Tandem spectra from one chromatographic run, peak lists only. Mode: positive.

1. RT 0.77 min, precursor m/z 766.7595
106.951(25)
122.924(999)
124.922(15)
174.938(58)
190.912(384)
206.886(116)
242.925(185)
258.899(611)
274.873(420)
290.847(19)
326.887(48)
342.860(65)
378.900(28)
394.874(143)
410.847(123)
426.822(12)
462.861(53)
478.835(50)

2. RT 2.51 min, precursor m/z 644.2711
130.040(13)
130.050(48)
147.076(150)
224.102(15)
226.117(12)
227.103(44)
244.129(999)
244.159(12)
270.109(181)
325.151(70)
401.151(33)
472.224(19)
508.200(12)

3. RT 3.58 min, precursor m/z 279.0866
65.039(32)
70.065(38)
97.029(170)
103.948(28)
120.082(88)
121.029(43)
129.070(47)
149.024(999)
173.053(40)
191.072(424)
201.048(50)
219.059(395)
261.075(72)

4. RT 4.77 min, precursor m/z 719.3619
86.097(162)
183.152(999)
187.110(68)
211.147(376)
245.081(182)
265.158(80)
340.192(284)
344.150(70)
358.166(95)
409.216(66)
455.147(104)
455.222(606)
501.744(56)
526.296(207)
532.100(56)
554.293(283)
698.909(62)
719.369(184)

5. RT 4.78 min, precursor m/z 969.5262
169.134(618)
197.128(402)
242.151(103)
243.135(86)
245.075(110)
298.144(89)
326.172(429)
344.146(154)
441.199(999)
512.270(143)
540.269(415)
597.288(103)
668.323(174)
682.382(170)
710.374(448)
799.420(521)
838.426(239)
969.526(350)

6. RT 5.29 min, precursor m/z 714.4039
86.098(133)
143.120(69)
157.099(106)
185.096(247)
201.127(281)
211.940(49)
219.115(52)
219.137(101)
229.124(171)
286.147(362)
316.194(999)
371.236(121)
399.227(92)

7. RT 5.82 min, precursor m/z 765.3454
86.096(122)
115.970(47)
201.124(105)
213.087(999)
264.898(65)
298.177(329)
326.173(106)
487.186(205)
491.252(154)
572.267(140)

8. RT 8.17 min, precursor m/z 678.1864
158.170(46)
268.891(54)
299.259(999)
305.900(441)
306.907(497)
319.916(58)
323.910(410)
324.916(193)
361.925(493)
379.936(157)
586.143(113)
628.247(49)

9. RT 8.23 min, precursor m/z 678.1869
81.070(52)
267.883(48)
268.891(62)
289.904(46)
299.259(999)
305.899(557)
306.907(601)
319.916(48)
323.909(389)
324.917(196)
348.916(35)
361.925(582)
362.935(44)
379.937(187)
586.143(87)

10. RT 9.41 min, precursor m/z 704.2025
89.061(414)
95.086(93)
121.103(56)
133.088(227)
289.907(67)
305.904(628)
306.912(726)
323.913(132)
325.279(999)
361.931(509)
379.940(123)
612.161(104)

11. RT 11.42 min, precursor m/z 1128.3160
149.045(355)
167.055(115)
221.085(535)
225.043(330)
227.022(72)
239.095(348)
281.051(297)
285.011(265)
295.103(85)
299.063(622)
341.018(174)
344.977(117)
355.070(999)
359.030(473)
369.121(64)
415.038(170)
418.996(127)
429.090(567)

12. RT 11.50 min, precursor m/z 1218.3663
149.045(206)
225.043(124)
268.978(189)
281.051(210)
285.010(536)
286.010(127)
299.062(454)
300.062(159)
341.018(198)
355.069(999)
356.070(437)
357.068(314)
359.028(535)
360.029(190)
361.026(186)
371.101(274)
429.088(288)
430.089(134)

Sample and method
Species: Amycolatopsis japonicum
Instrument: Orbitrap ID-X
Preparation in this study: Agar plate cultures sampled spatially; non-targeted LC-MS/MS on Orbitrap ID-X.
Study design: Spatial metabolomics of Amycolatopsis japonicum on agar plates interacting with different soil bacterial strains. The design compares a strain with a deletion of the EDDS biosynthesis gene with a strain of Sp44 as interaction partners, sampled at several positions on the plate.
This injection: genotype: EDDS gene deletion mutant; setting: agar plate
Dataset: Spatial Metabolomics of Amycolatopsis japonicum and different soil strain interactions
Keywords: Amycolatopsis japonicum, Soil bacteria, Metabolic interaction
